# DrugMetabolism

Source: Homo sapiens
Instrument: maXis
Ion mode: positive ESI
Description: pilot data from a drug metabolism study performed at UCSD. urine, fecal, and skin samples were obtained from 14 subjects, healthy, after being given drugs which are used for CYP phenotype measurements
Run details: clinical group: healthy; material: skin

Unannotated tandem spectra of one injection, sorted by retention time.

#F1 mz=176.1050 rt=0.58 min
+++ (>20%) | 105.0351 / 114.0399 / 133.0673 / 142.0722 / 176.1051
++ (5-20%) | 96.0297 / 124.0616 / 161.0497
+ (<5%) | 74.9705 / 143.0313

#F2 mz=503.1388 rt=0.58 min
+++ (>20%) | 341.0843 / 503.1388
+ (<5%) | 157.0476 / 177.0136 / 202.0160 / 218.9779 / 282.0824 / 313.0818 / 321.2292 / 325.0899 / 340.0863 / 342.0879 / 342.1592 / 357.1831 / 384.0222 / 399.0979 / 400.0258 / 401.1143

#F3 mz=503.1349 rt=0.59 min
+++ (>20%) | 503.1392
++ (5-20%) | 341.0833 / 343.0871
+ (<5%) | 87.0765 / 146.9375 / 155.0141 / 177.0132 / 201.0163 / 271.1238 / 320.9619 / 331.0821 / 337.0920 / 340.0760 / 357.0417 / 357.0965 / 399.0721 / 400.0813 / 456.1761

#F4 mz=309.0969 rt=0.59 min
+++ (>20%) | 156.9956 / 175.0040 / 177.0209 / 194.0250 / 205.0172 / 206.0177 / 223.0202 / 262.0871 / 263.0918
++ (5-20%) | 128.9910 / 148.9502 / 159.0068 / 176.0103 / 179.0239 / 187.0040 / 195.0293 / 245.0849 / 264.0936

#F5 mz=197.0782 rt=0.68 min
+++ (>20%) | 197.0783
++ (5-20%) | 82.0575 / 108.9921 / 124.0763 / 124.9830 / 131.0646 / 141.0145 / 151.0313 / 154.9366 / 177.0463 / 178.0559 / 178.9989 / 179.0627 / 180.0757 / 180.0937 / 182.0767 / 191.0186

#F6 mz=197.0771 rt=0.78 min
+++ (>20%) | 197.0789
++ (5-20%) | 91.0556 / 94.0382 / 137.0644 / 143.0301 / 145.0285 / 153.0446 / 164.9808 / 165.0513 / 165.9993 / 177.0181 / 179.1146 / 181.0816 / 181.1010
+ (<5%) | 111.0394 / 126.0586 / 157.0276 / 163.0739

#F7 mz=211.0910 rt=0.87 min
+++ (>20%) | 105.0294 / 123.0398 / 149.0556 / 211.0931
++ (5-20%) | 113.9583 / 122.0604 / 126.0514 / 137.0580 / 138.0407 / 144.9443 / 162.0090 / 164.0406 / 165.0366 / 165.0555 / 167.0263 / 170.9560 / 172.0018 / 192.0517

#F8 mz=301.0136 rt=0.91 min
+++ (>20%) | 186.0884 / 221.0578 / 223.0545
++ (5-20%) | 144.9936 / 148.0326 / 170.0935 / 185.0841 / 222.0546 / 242.0699 / 247.0005 / 248.0654 / 279.0518 / 299.1072
+ (<5%) | 163.0729 / 187.0724 / 187.0910 / 206.0313 / 231.0678

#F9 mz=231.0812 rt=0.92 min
+++ (>20%) | 99.0386 / 124.9966 / 127.0695 / 144.0725 / 147.0276 / 170.0636 / 172.9927 / 174.0510 / 188.1185 / 190.9986 / 207.0512 / 215.0913 / 221.0519 / 225.0624 / 231.0811
++ (5-20%) | 105.0277 / 109.0971 / 145.0240

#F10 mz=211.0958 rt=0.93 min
+++ (>20%) | 105.0299 / 149.0566
++ (5-20%) | 85.0567 / 90.0466 / 95.0449 / 126.0426 / 127.0518 / 138.1009 / 150.0753 / 157.0684 / 166.0528 / 168.9647 / 174.0824 / 194.9924 / 198.0154 / 203.0242 / 205.0325 / 209.0622

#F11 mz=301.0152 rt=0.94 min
+++ (>20%) | 221.0581
++ (5-20%) | 157.0798 / 185.0799 / 186.0875 / 204.0303 / 222.0647 / 223.0557 / 301.0140

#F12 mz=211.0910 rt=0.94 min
+++ (>20%) | 105.0297 / 149.0586 / 211.0943
++ (5-20%) | 105.1428 / 127.0750 / 131.0022 / 133.0836 / 137.8957 / 150.0613 / 165.0540 / 166.0495 / 170.9105 / 175.0224 / 186.1395 / 191.9384 / 194.8156 / 205.0387
+ (<5%) | 187.0303
